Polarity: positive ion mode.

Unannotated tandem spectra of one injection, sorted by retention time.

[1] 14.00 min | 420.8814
strong (>30%): 226.9518 218.9203 216.9213
medium (5-30%): 362.9128 350.8885 306.9114 289.9164 288.9190 279.2132 252.0983 245.1230 239.1916 239.1493 227.0551 225.1020 225.0648 212.0952 204.9554

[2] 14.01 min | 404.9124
strong (>30%): 200.9498
medium (5-30%): 402.3576 402.2312 379.0425 360.3304 339.1710 319.9960 304.9417 297.2552 267.9211 267.0999 263.2339 262.9831 233.9318 219.0263 209.0364 202.9987 195.1223

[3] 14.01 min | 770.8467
strong (>30%): 226.9508
medium (5-30%): 702.8620 498.8950 430.9148 362.9295 288.9193 284.9900 225.0522
weak (<5%): 634.8815 566.8926 566.8790 388.9159 379.0223 243.9456 232.9027 226.0517 226.0413 216.9252

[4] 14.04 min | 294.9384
strong (>30%): 226.9520
medium (5-30%): 293.2177 278.1016 275.1588 262.1546 253.9684 237.2211 233.8428 233.0850 227.9579 226.0515 225.0529 222.1183 209.0165 203.1023 203.0816 203.0686 199.9394

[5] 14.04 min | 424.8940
strong (>30%): 245.1191
medium (5-30%): 288.9233 246.1198 245.1484 239.1473 226.9538 203.0702
weak (<5%): 423.3582 327.1971 263.1290 245.1666 226.9374 221.9427 221.1383 220.9457 220.9294 218.9131

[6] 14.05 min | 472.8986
strong (>30%): 226.9507 200.9521
medium (5-30%): 426.7972 413.2663 407.0140 404.9500 398.0025 391.7695 361.0241 336.9377 336.9206 312.8440 294.9211 276.9948 270.9760 265.0576 227.0228 225.0547

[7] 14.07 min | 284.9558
strong (>30%): 270.2768 251.2023 245.1080 244.9001 241.1606 241.0846 229.1289 219.0671 207.1021 200.9971
medium (5-30%): 282.1805 270.2089 268.1720 254.1612 242.0934 202.1816 197.9034 195.1180

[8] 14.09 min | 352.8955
strong (>30%): 245.1122 226.9564 226.9476 216.9229 216.0438 198.9570
medium (5-30%): 315.0736 273.2344 265.0825 242.9731 236.0437 231.0026 228.0596 227.9440 226.2185 222.8626 219.1147 203.8830

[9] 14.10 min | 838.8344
strong (>30%): 226.9507
medium (5-30%): 770.8566 702.8618 634.8795 498.8970 430.9151 362.9203 294.9335 226.9656 225.0508 198.9530
weak (<5%): 470.9590 362.9552 288.9226 256.9749 243.9465 242.9245 225.0638

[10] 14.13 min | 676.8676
strong (>30%): 404.9124 226.9510 200.9505
medium (5-30%): 663.4404 524.9425 472.8968 430.9068 362.9266 361.0179 336.9252 288.9133 227.9566 226.9680 226.0528 225.0820 225.0515 216.9235 198.9522

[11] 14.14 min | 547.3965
strong (>30%): 305.1383
medium (5-30%): 522.0629 489.7981 471.7914 365.1342 346.1619 323.1483 315.0297 306.1429 272.9409 232.9054 226.9488 225.0507
weak (<5%): 435.0461 430.9175 305.1975 282.9873 226.9800

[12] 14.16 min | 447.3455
strong (>30%): 226.9514
medium (5-30%): 445.4047 359.9037 359.1955 320.9197 312.8927 311.1247 307.2214 283.1456 267.0976 262.9235 258.9473 244.9259 243.9441 242.9313 228.9551 226.9766 225.0573

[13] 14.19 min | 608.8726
strong (>30%): 404.9081 336.9277 226.9504 200.9514
medium (5-30%): 515.9835 474.9290 472.9043 472.8854 430.9156 359.9584 337.9225 335.0201 294.9363 288.9308 284.9489 226.9711 225.0688 225.0504

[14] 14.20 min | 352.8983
strong (>30%): 309.9391 245.1181 216.9220
medium (5-30%): 351.0634 324.9702 323.9747 280.8706 261.2804 236.9650 226.9743 226.0505 225.0614 218.9357 216.9538 211.8701 205.9713 203.0739 203.0619

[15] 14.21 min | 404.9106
strong (>30%): 339.0413 311.0339 226.9500 200.9478
medium (5-30%): 403.3109 379.0249 362.6591 346.8940 336.9025 313.9551 304.9396 283.2683 270.9751 269.9598 257.1154 225.0826 198.0240 195.1223

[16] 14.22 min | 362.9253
strong (>30%): 226.9541 225.0552
medium (5-30%): 361.3240 361.1173 360.0983 327.2868 287.2301 280.9091 274.2247 263.1346 259.0483 246.8685 240.9039 226.9759 226.0524 225.0726 201.1273 197.1676

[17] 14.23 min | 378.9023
strong (>30%): 341.2303 337.9706 295.9299 295.9253 274.9298 254.8869 236.9713 225.0596 203.0681
medium (5-30%): 295.0476 293.9049 285.1454 245.1182 233.1060 232.0671 224.8828 218.8700 195.0411

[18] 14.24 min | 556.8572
strong (>30%): 226.9501 225.0526
medium (5-30%): 472.8987 430.9213 420.8804 371.2321 362.9380 362.9200 361.0331 354.8972 352.9031 349.0013 294.9427 284.9653 257.2474 225.0822 220.9359 216.9227

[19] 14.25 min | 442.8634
strong (>30%): 441.2969 226.9505
medium (5-30%): 411.2552 388.0063 382.1845 372.1718 324.9674 320.9811 316.9622 304.9044 300.1549 270.1183 267.1277 265.8632 252.8548 239.1513 227.1220 219.1736

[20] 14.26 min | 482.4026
strong (>30%): 283.1762 226.9488
medium (5-30%): 482.3968 480.5099 453.3050 435.1072 426.7972 346.9539 346.9254 321.9170 283.1946 260.9218 232.9085 226.9634 225.0517 210.9664 209.1825 200.9525

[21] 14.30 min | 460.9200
strong (>30%): 443.2378 272.9408 256.9598 226.9826 226.9512 225.0450 220.9376 200.9542 198.9935 198.9672 198.9564
medium (5-30%): 395.0017 375.9525 352.8915 334.9581 308.8684 295.9344 288.9189

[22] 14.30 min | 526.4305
strong (>30%): 327.2008 226.9496 225.0525
medium (5-30%): 526.4373 411.8981 411.8684 410.8901 391.0343 389.8701 388.9386 387.9807 328.2101 327.2410 275.8918 265.0415 247.0382 240.9077 216.9268

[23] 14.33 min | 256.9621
strong (>30%): 255.2435 238.1368 229.1914 226.0873 225.1032 223.1712 219.9652 217.8566 213.0348 208.0262 206.0219 203.1427 199.1458 199.1155 198.9536 198.0650 197.0601 197.0430

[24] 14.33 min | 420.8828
strong (>30%): 226.9509 216.9240
medium (5-30%): 387.2890 355.3385 355.0067 294.9416 293.1862 288.9346 285.8024 278.9676 267.1076 245.1134 242.9181 232.9104 223.0638 218.9244 216.9628 195.1214

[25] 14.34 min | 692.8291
strong (>30%): 226.9524
medium (5-30%): 515.7751 486.8967 430.9138 422.8823 420.8889 362.9103 328.0211 300.8964 294.9350 267.0989 246.9318 242.9242 225.0529 218.9332 216.9214 200.9611 200.9537

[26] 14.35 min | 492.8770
strong (>30%): 288.9196 226.9485
medium (5-30%): 466.9944 466.0024 430.9737 423.0391 422.9981 394.9771 343.8074 333.7992 310.3445 293.0710 290.8699 286.9150 220.9407 218.9278 216.9221 198.8953

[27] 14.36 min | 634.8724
strong (>30%): 430.9114 362.9265 226.9503
medium (5-30%): 498.8958 497.0084 432.9197 363.9308 361.0285 333.0350 294.9353 293.0600 268.8991 267.9284 247.0368 242.9265 226.9843 226.0571 225.0490

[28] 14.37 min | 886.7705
strong (>30%): 599.5010 589.5165 226.9520
medium (5-30%): 869.7630 600.5161 591.5496 591.5307 590.5551 590.5289 498.8968 430.9060 362.9489 362.9315 288.9207 264.2393 263.2357 253.2548 245.2249

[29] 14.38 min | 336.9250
strong (>30%): 252.9485 245.1190 225.0533
medium (5-30%): 318.0478 307.2805 305.6966 276.8597 271.1231 269.0652 251.8820 246.1210 245.1541 242.9969 234.8692 226.1402 213.9250 200.9558 199.1177

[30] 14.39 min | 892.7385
strong (>30%): 892.7411 226.9509
medium (5-30%): 622.4935 621.4781 611.5010 599.4675 590.5258 589.5422 585.0922 430.9215 420.8849 362.9268 293.0409 288.9270 263.2350 242.9241 227.9532
weak (<5%): 465.2161

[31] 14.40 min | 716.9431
strong (>30%): 226.9515
medium (5-30%): 702.8518 648.9799 578.9348 562.9528 540.8756 519.7908 498.8899 444.8666 436.8732 430.9196 362.0457 361.0192 352.9013 242.9397 242.9236 225.0529 200.9547

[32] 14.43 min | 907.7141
strong (>30%): 907.7233 226.9508
medium (5-30%): 702.8699 685.4622 430.9131 362.9283 361.0352 294.9362 242.9272
weak (<5%): 446.8912 428.8902 382.9301 378.8982 288.9227 282.9401 275.8904 260.9193 216.9265

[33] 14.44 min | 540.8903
strong (>30%): 404.9159 336.9247 327.2148 327.1985 226.9531 200.9520
medium (5-30%): 362.9316 361.0344 350.9745 336.9550 307.7905 272.9551 268.9458 267.0973 265.0488 242.9266 225.0513 222.8795

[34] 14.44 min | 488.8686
strong (>30%): 226.9518 216.9202
medium (5-30%): 453.3616 427.0344 420.8881 398.8744 353.3013 352.8928 350.9429 284.9904 284.9658 284.9029 267.1026 244.8929 226.0574 225.0509 218.9187 200.9523

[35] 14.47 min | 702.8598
strong (>30%): 430.9133 226.9509
medium (5-30%): 566.8865 498.9030 362.9222 361.0256 294.9435 225.0513 200.9514
weak (<5%): 502.9170 497.0010 315.0193 272.9409 265.0451 245.1151 227.9499 226.9928 226.9725

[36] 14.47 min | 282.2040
strong (>30%): 280.0940 280.0833 251.1824 250.1796 202.0514 201.0469
medium (5-30%): 280.2680 280.1937 249.0306 238.9217 225.0669 225.0504 225.0297 207.1991 203.1361 203.0646 198.0994 194.9449

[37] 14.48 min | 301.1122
strong (>30%): 245.1436 245.1209
medium (5-30%): 299.3253 286.1415 283.1894 281.2144 278.3262 267.1602 263.1271 258.1326 253.2176 246.1378 246.1210 242.9744 241.1582 229.1590 204.9247 198.9492

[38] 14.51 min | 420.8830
strong (>30%): 226.9516 225.0486 216.9204
medium (5-30%): 418.9149 355.0111 350.9630 325.9561 322.9533 305.0439 293.0945 288.9398 239.1499 237.1480 232.9141 227.0020 219.1305 218.9221 216.9432

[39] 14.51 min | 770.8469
strong (>30%): 226.9520
medium (5-30%): 634.8812 567.8889 566.8872 498.8982 430.9179 430.9016 362.9259 361.0321 247.0359 242.9247 227.9567 226.9826 225.0540 200.9540
weak (<5%): 349.8846 288.9186 270.9088

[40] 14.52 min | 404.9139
strong (>30%): 379.0237 225.0594 200.9529
medium (5-30%): 371.2480 361.3223 345.3219 333.0305 311.1216 302.0914 289.0152 270.9794 266.0728 239.1797 225.1055 216.9266 200.9664 195.1458 195.1211

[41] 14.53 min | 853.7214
strong (>30%): 853.7292 226.9507
medium (5-30%): 851.7830 597.5167 597.5007 576.4915 575.4963 573.4884 430.9115 361.0269 334.9333 294.9402 267.9259 256.9633 226.9864 225.0512 216.9198 200.9513

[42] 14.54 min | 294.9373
strong (>30%): 226.9489 225.0512
medium (5-30%): 293.2230 293.1155 277.2317 266.0779 261.1666 252.9181 249.2312 247.0296 246.2171 228.9921 227.0066 226.0781 226.0482 204.0863 203.0728 202.0771

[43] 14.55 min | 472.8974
strong (>30%): 226.9478 200.9516
medium (5-30%): 471.3875 471.3409 444.9501 432.2827 413.2600 407.0227 382.9643 379.0316 336.9336 288.9268 270.9822 268.9296 265.0430 225.0536 216.9175 199.0236

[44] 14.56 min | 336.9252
strong (>30%): 225.0547 200.9541
medium (5-30%): 335.2215 322.8983 319.1052 307.2456 303.2285 301.2777 293.0342 285.9111 278.2420 277.8744 267.0883 245.1469 234.9373 226.0551 225.0205 216.0798

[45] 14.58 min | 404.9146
strong (>30%): 200.9540
medium (5-30%): 379.0338 379.0148 346.7429 311.0360 310.9261 305.8733 303.9567 268.9873 268.9044 267.1027 243.1927 227.0481 226.9546 225.0527 220.9448 211.0753 201.9662

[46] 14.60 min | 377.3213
strong (>30%): 347.2990 321.2664 308.8939 296.9676 296.9385 269.1430 252.9484 242.9254 238.9194 238.9071 235.9379 226.8896 221.0154 214.1646 208.8793 204.0802 196.0900 195.1244

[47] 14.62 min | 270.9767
strong (>30%): 225.0520
medium (5-30%): 263.9323 258.9892 256.2594 255.1701 253.2127 251.1998 239.0850 237.2258 234.1847 226.0551 224.0823 223.0706 210.9908 206.1098 205.8637 203.9616 201.0079

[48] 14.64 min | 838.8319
strong (>30%): 226.9509
medium (5-30%): 835.6803 770.8416 702.8647 702.8552 566.8932 430.9177 362.9228 361.0282 294.9385 242.9249 227.9532 226.9765 225.0528
weak (<5%): 836.7524 498.8979 268.9597 242.9395

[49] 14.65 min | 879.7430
strong (>30%): 879.7341 226.9522
medium (5-30%): 876.7971 744.8624 577.5176 566.8842 444.9794 430.9094 362.9223 336.9237 242.9218 200.9554
weak (<5%): 649.8732 575.5021 573.2089 556.8639 232.9073 225.0559

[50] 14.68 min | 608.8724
strong (>30%): 404.9102 336.9272 226.9484 225.0541 200.9536
medium (5-30%): 472.9301 472.9055 472.8879 362.9256 362.9120 352.8943 337.9288 311.0379 307.0346 267.1067 265.0448 226.9908 200.9712

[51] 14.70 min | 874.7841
strong (>30%): 575.4995 226.9509
medium (5-30%): 874.7864 602.5192 601.5182 578.5280 577.5287 420.8841 362.9247 361.0252 270.9779 265.2510 263.2264 242.9273 239.2407 227.9523 226.9686 216.9289

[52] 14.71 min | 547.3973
strong (>30%): 305.1371 226.9493
medium (5-30%): 475.4094 435.0411 419.3533 362.9269 361.0275 323.1429 318.7907 306.1465 305.1737 288.9296 284.9567 258.9476 242.9256 226.9646 225.0572 198.9541

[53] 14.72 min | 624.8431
strong (>30%): 226.9523 225.0535
medium (5-30%): 569.3835 430.9106 422.8819 420.8828 362.9535 362.9317 362.9182 361.0324 356.9100 352.8957 284.9092 233.9572 226.9789 216.9171 200.9551 198.9605

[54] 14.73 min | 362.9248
strong (>30%): 226.9498 225.0523
medium (5-30%): 313.0308 295.0050 263.9049 255.8601 250.8675 227.9518 201.0557 199.9913
weak (<5%): 317.9249 308.9410 303.8926 267.9038 246.9622 232.0764 225.0894 217.1139

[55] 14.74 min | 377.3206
strong (>30%): 377.3233 337.9757 317.1802 295.9238 266.9713 259.2002 227.1828 208.8862
medium (5-30%): 362.3123 361.3281 293.8944 267.1001 252.9473 244.1150 240.9158 240.8897 221.1292 213.2024

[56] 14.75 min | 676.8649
strong (>30%): 404.9236 226.9512 200.9574
medium (5-30%): 663.4553 608.8842 540.8885 474.9922 472.9089 472.8928 430.9106 377.3261 336.9254 336.9081 303.2332 294.9406 272.9410 242.9266 225.0523

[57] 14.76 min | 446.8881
strong (>30%): 413.3776 242.9241 226.9713 226.9498 200.9604
medium (5-30%): 417.0403 381.0810 347.0080 338.8327 337.0149 330.8969 310.2447 301.0307 297.2816 267.1702 254.0516 244.9384 201.9879

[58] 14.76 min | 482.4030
strong (>30%): 283.1750 226.9497 225.0495
medium (5-30%): 403.0421 384.8406 363.9838 352.8922 345.0432 327.0650 325.0118 318.8007 288.9160 234.8716 232.9027 226.9882 200.9710 199.0874 198.9676

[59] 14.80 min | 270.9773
strong (>30%): 225.0537
medium (5-30%): 262.1125 257.1571 255.8699 255.2092 255.1139 247.1740 241.9100 235.1579 226.8936 225.2525 220.2150 213.2270 205.0716 203.0716 199.1652 195.1031 194.9705

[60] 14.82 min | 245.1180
strong (>30%): 226.1807 201.0231
medium (5-30%): 230.1681 228.1798 219.1758 216.8162 205.1066 203.1405 203.0990 203.0706

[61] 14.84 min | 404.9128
strong (>30%): 200.9510 195.1245
medium (5-30%): 379.0261 377.9408 317.0575 308.9437 269.9698 268.8819 267.9313 263.1296 261.0503 254.0758 251.9646 208.9722 202.9812 200.9693 199.9372 195.8629

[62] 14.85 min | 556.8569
strong (>30%): 226.9504 225.0551 216.9224
medium (5-30%): 420.8909 371.2287 371.2169 361.0317 352.9151 352.8933 350.9982 334.9308 327.0158 288.9254 284.9646 226.9696 218.9198 216.9360 200.9460

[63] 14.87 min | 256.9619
strong (>30%): 255.0870 240.9657 239.1892 236.8464 222.1068 217.1657 214.1624 201.0491 198.1490 197.0558 194.9427

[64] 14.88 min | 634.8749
strong (>30%): 430.9130 362.9234 226.9516 225.0533
medium (5-30%): 498.9100 430.9482 363.9278 362.9787 361.0328 294.9386 288.9225 226.0543 216.9279
weak (<5%): 566.8963 451.0106 444.8872 430.8325 247.0390

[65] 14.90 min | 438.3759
strong (>30%): 239.1496
medium (5-30%): 390.1894 387.9920 322.8900 313.2475 306.1442 301.2130 300.8921 259.0960 254.8914 240.1523 240.1482 239.1952 237.1362 234.9070 232.9103 232.8956 225.1882

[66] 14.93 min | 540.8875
strong (>30%): 404.9120 336.9264 327.2036 226.9520 225.0489 200.9530
medium (5-30%): 361.0340 328.2037 311.0271 283.0012 272.9409 270.9744 268.9484 216.9177 201.9532 200.9766 198.9816 198.9562

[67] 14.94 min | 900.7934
strong (>30%): 900.7988 604.5441 603.5356 600.5051 599.5012 226.9500
medium (5-30%): 605.5355 430.9160 424.9017 362.9344 362.9185 361.0340 294.9417 288.9294 267.2746 267.2619 263.2348 245.2251

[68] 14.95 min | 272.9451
strong (>30%): 225.0528
medium (5-30%): 271.2440 258.2728 255.2215 252.0886 232.0858 229.7758 227.0504 226.0504 225.2318 225.1606 225.0825 219.2212 214.0929 210.0580 209.1847 205.8747 201.0470

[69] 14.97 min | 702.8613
strong (>30%): 430.9113 362.9278 226.9519
medium (5-30%): 566.7980 498.8952 497.0056 431.9200 364.9247 361.0261 313.0162 294.9378 267.9292 256.9585 226.9729 225.0531 220.9347 216.9194
weak (<5%): 331.9185

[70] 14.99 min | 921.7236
strong (>30%): 921.7302 226.9518
medium (5-30%): 628.8397 566.8911 498.9167 430.9351 430.9297 430.9084 424.8891 362.9212 336.9272 294.9306 242.9338 226.9840 200.9530
weak (<5%): 690.8580 352.8893 284.9582

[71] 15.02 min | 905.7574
strong (>30%): 905.7583 226.9506
medium (5-30%): 902.8088 770.8489 625.5054 621.4852 606.5500 606.5449 605.5597 605.5386 604.5414 603.5384 599.5063 430.9112 362.9239 242.9260 216.9235
weak (<5%): 263.2364

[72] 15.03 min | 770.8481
strong (>30%): 226.9520
medium (5-30%): 634.8876 566.8900 498.8963 430.9139 362.9180 361.0312 294.9376 227.9534 226.9732 225.0599 225.0486 200.9518
weak (<5%): 702.8669 586.9724 410.8706 272.9713 242.9232

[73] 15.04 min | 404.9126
strong (>30%): 226.9550 200.9527 195.1246
medium (5-30%): 395.1308 371.2951 340.0370 322.8872 310.2258 276.8826 270.9769 267.1010 250.1746 226.0540 225.0424 223.1163 216.9215 213.1197 207.0977

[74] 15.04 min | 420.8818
strong (>30%): 226.9501 216.9208
medium (5-30%): 419.2440 355.2173 301.8998 294.9319 288.9212 288.9085 286.9033 284.9933 284.9600 283.9782 279.2234 225.0539 220.1764 216.9707 200.9507 195.1266
